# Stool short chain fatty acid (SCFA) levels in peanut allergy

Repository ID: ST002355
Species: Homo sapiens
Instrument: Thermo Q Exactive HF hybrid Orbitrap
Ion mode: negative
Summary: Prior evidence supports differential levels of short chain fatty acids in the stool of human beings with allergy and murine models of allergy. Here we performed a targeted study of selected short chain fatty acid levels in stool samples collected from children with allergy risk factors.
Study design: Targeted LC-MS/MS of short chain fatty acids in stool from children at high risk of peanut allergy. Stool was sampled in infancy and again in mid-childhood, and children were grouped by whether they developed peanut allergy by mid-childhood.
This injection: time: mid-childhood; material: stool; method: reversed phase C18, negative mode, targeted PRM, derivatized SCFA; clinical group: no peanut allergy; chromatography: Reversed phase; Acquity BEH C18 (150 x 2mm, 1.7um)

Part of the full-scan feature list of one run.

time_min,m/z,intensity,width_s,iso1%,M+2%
4.71,165.929,8.6e3,3,-,-
4.71,162.907,8.4e3,3,-,-
4.71,208.982,8.1e3,3,-,-
4.71,312.935,6.5e3,2,-,-
4.71,181.153,2.4e4,3,-,-
4.71,377.843,7.7e3,2,-,-
4.72,317.092,1.2e4,4,-,-
4.72,211.054,1.4e4,4,-,-
4.72,186.911,9.5e3,10,-,-
4.72,367.906,9.0e3,7,-,-
4.72,245.102,9.0e3,3,-,-
4.72,391.896,8.9e3,22,-,-
4.72,341.905,8.3e3,4,-,-
4.72,495.845,7.8e3,2,-,-
4.73,314.074,1.6e4,4,-,-
4.73,244.960,1.2e4,94,-,-
4.73,319.888,8.5e3,15,-,-
4.73,300.065,7.6e3,3,-,-
4.73,423.842,6.8e3,2,-,-
4.73,273.047,1.6e4,4,-,-
4.73,278.039,1.1e4,4,-,-
4.73,246.028,9.1e3,3,-,-
4.73,183.913,7.8e3,9,-,-
4.73,433.836,7.5e3,3,-,-
4.74,384.862,9.1e3,41,-,-
4.74,168.947,9.0e3,7,-,-
4.74,427.146,2.0e4,4,-,-
4.74,308.911,8.0e3,4,-,-
4.74,340.876,6.9e3,2,-,-
4.75,239.934,9.4e3,4,-,-
4.75,204.966,9.3e3,3,-,-
4.75,246.923,7.8e3,3,-,-
4.75,365.848,7.8e3,4,-,-
4.76,201.905,1.0e4,26,-,-
4.76,306.877,9.7e3,6,-,-
4.76,159.981,8.9e3,4,-,-
4.76,207.876,6.9e3,9,-,-
4.76,191.930,6.6e3,2,-,-
4.76,164.034,6.1e3,2,-,-
4.76,174.914,1.8e4,32,-,-
4.76,333.877,8.5e3,18,-,-
4.76,174.933,7.2e3,2,-,-
4.76,250.883,7.1e3,2,-,-
4.76,320.890,6.2e3,5,-,-
4.77,187.888,9.9e3,6,-,-
4.77,405.876,7.5e3,2,-,-
4.77,239.128,7.3e3,2,-,-
4.77,247.889,6.8e3,2,-,-
4.77,377.843,6.2e3,3,-,-
4.77,273.098,7.0e3,2,-,-
4.78,220.923,8.0e3,2,-,-
4.78,256.920,7.4e3,2,-,-
4.78,199.097,7.1e3,5,-,-
4.78,327.859,6.7e3,2,-,-
4.78,162.907,9.2e3,11,-,-
4.78,189.029,7.5e3,2,-,-
4.78,159.084,9.1e3,21,-,-
4.78,245.892,7.0e3,2,-,-
4.79,191.930,6.5e3,2,-,-
4.79,195.906,6.4e3,2,-,-
4.79,326.879,1.2e4,47,-,-
4.79,158.892,8.6e3,7,-,-
4.79,332.916,8.5e3,6,-,-
4.79,320.870,7.6e3,9,-,-
4.79,204.966,7.4e3,6,-,-
4.79,173.936,7.2e3,2,-,-
4.80,198.885,8.3e3,2,-,-
4.80,258.891,7.9e3,8,-,-
4.80,187.910,7.9e3,7,-,-
4.80,172.829,7.7e3,3,-,-
4.80,365.848,7.4e3,5,-,-
4.80,292.900,7.0e3,3,-,-
4.80,239.934,6.8e3,2,-,-
4.80,199.001,6.7e3,7,-,-
4.80,152.882,6.7e3,4,-,-
4.80,249.924,6.4e3,2,-,-
4.80,250.915,9.5e3,16,-,-
4.80,202.960,9.3e3,31,-,-
4.80,281.854,8.2e3,5,-,-
4.80,164.894,7.6e3,8,-,-
4.80,242.874,7.1e3,2,-,-
4.81,192.970,6.9e3,4,-,-
4.81,336.908,6.2e3,5,-,-
4.81,319.889,7.1e3,2,-,-
4.82,224.067,1.8e4,4,-,-
4.82,462.878,7.7e3,4,-,-
4.82,214.970,6.9e3,5,-,-
4.82,300.919,6.9e3,5,-,-
4.82,161.044,6.5e3,2,-,-
4.82,333.915,7.8e3,2,-,-
4.83,386.862,6.7e3,3,-,-
4.83,268.920,1.1e4,65,-,-
4.83,411.881,8.0e3,3,-,-
4.83,405.876,6.7e3,2,-,-
4.83,341.905,6.5e3,1,-,-
4.84,342.094,8.2e3,3,-,-
4.84,309.084,6.8e3,2,-,-
4.84,240.886,6.5e3,2,-,-
4.84,234.931,6.4e3,4,-,-
4.84,207.011,6.9e3,3,-,-
